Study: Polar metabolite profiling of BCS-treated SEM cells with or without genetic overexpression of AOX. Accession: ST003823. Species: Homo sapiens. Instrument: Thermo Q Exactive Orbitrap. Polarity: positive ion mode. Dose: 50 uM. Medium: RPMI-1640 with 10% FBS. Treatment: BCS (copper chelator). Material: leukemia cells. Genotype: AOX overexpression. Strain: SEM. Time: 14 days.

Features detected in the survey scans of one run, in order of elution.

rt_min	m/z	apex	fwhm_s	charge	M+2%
18.78	372.749	4.6e4	14	-	-
18.78	574.634	4.2e4	16	-	-
18.78	328.010	4.1e4	90	-	-
18.78	638.695	3.9e4	16	-	-
18.80	191.127	5.5e4	100	-	-
18.80	371.313	4.5e4	101	-	-
18.83	306.857	3.1e5	6	-	-
18.83	154.044	1.0e5	105	-	-
18.83	199.169	1.0e5	105	-	-
18.83	429.237	4.2e4	37	-	-
18.83	118.122	3.5e4	92	-	-
18.86	576.697	3.6e4	16	-	-
18.88	438.721	4.1e4	19	-	-
18.88	452.697	4.0e4	16	-	-
18.88	123.117	3.4e4	84	-	-
18.99	144.982	3.7e5	98	-	-
19.04	250.891	4.5e5	6	-	-
19.04	266.865	3.2e5	19	-	-
19.04	184.920	2.9e5	6	-	-
19.04	306.857	1.9e5	16	-	-
19.04	388.802	8.4e4	17	-	-
19.04	510.740	6.0e4	13	-	-
19.04	412.820	5.9e4	20	-	-
19.04	428.794	5.6e4	14	-	-
19.04	350.846	5.5e4	19	-	-
19.12	494.766	3.8e4	14	-	-
19.14	372.828	8.9e4	16	-	-
19.17	146.980	1.4e5	98	-	-
19.17	226.180	1.3e5	107	1	-
19.20	172.133	1.1e5	108	-	-
19.20	312.899	4.5e4	44	-	-
19.22	153.091	4.9e4	98	-	-
19.22	190.049	4.7e4	97	-	-
19.22	218.895	3.9e4	30	-	-
19.22	202.917	3.5e4	30	-	-
19.25	193.143	8.6e4	107	-	-
19.25	237.169	5.3e4	98	-	-
19.27	157.133	5.2e4	102	-	-
19.30	340.880	3.1e5	9	-	-
19.30	290.883	2.7e5	11	-	-
19.30	380.872	2.3e5	8	-	-
19.30	446.844	1.7e5	6	-	-
19.30	356.854	1.6e5	8	-	-
19.30	396.846	1.3e5	8	-	-
19.30	318.898	1.3e5	6	-	-
19.30	462.818	1.0e5	8	-	-
19.30	208.938	1.0e5	11	-	-
19.30	140.971	9.9e4	50	-	-
19.30	180.964	8.6e4	9	-	-
19.30	424.862	7.7e4	6	-	-
19.30	402.880	6.6e4	6	-	-
19.30	334.872	5.9e4	11	-	-
19.30	440.836	4.5e4	9	-	-
19.33	177.148	3.5e4	100	-	-
19.35	418.854	3.7e4	38	-	-
19.35	179.035	3.6e4	36	-	-
19.38	138.055	4.0e4	95	-	-
19.40	144.138	7.7e4	102	-	-
19.43	390.875	5.1e4	53	-	-
19.43	241.154	5.0e4	98	-	-
19.43	141.051	3.7e4	75	-	-
19.46	211.096	4.5e4	95	-	-
19.48	170.117	3.8e4	94	-	-
19.56	239.127	4.8e4	105	-	-
19.59	234.133	1.2e5	105	-	-
19.59	173.080	9.0e4	104	-	-
19.59	172.152	8.2e4	102	-	-
19.61	340.880	1.0e5	6	-	-
19.64	186.944	6.7e4	48	-	-
19.64	362.896	5.6e4	47	-	-
19.64	102.013	3.6e4	59	-	-
19.66	296.924	1.3e5	48	-	-
19.66	309.226	7.4e4	100	-	-
19.66	194.084	4.1e4	87	-	-
19.69	104.070	8.9e4	102	-	-
19.69	117.091	6.0e4	102	-	-
19.69	438.838	5.0e4	50	-	-
19.69	315.969	4.1e4	44	-	-
19.69	223.063	3.4e4	73	-	-
19.72	143.039	2.2e5	78	-	-
19.72	239.138	2.0e5	90	-	-
19.72	164.067	1.3e5	73	-	-
19.72	97.991	6.7e4	78	-	-
19.72	274.993	6.0e4	39	-	-
19.72	378.871	5.0e4	52	-	-
19.72	311.944	3.6e4	33	-	-
19.77	274.910	3.2e5	6	-	-
19.77	340.880	1.5e5	6	-	-
19.77	380.872	1.1e5	9	-	-
19.77	318.898	6.5e4	13	-	-
19.77	208.938	4.4e4	13	-	-
19.77	292.907	3.8e4	17	-	-
19.79	212.212	5.1e4	89	-	-
19.82	123.040	1.7e5	73	-	-
19.82	161.050	1.2e5	69	-	-
19.82	304.247	7.4e4	100	-	-
19.82	100.075	4.8e4	97	-	-
19.82	418.891	3.6e4	22	-	-
19.85	125.107	9.3e4	44	-	-
19.85	273.959	6.6e4	41	-	-
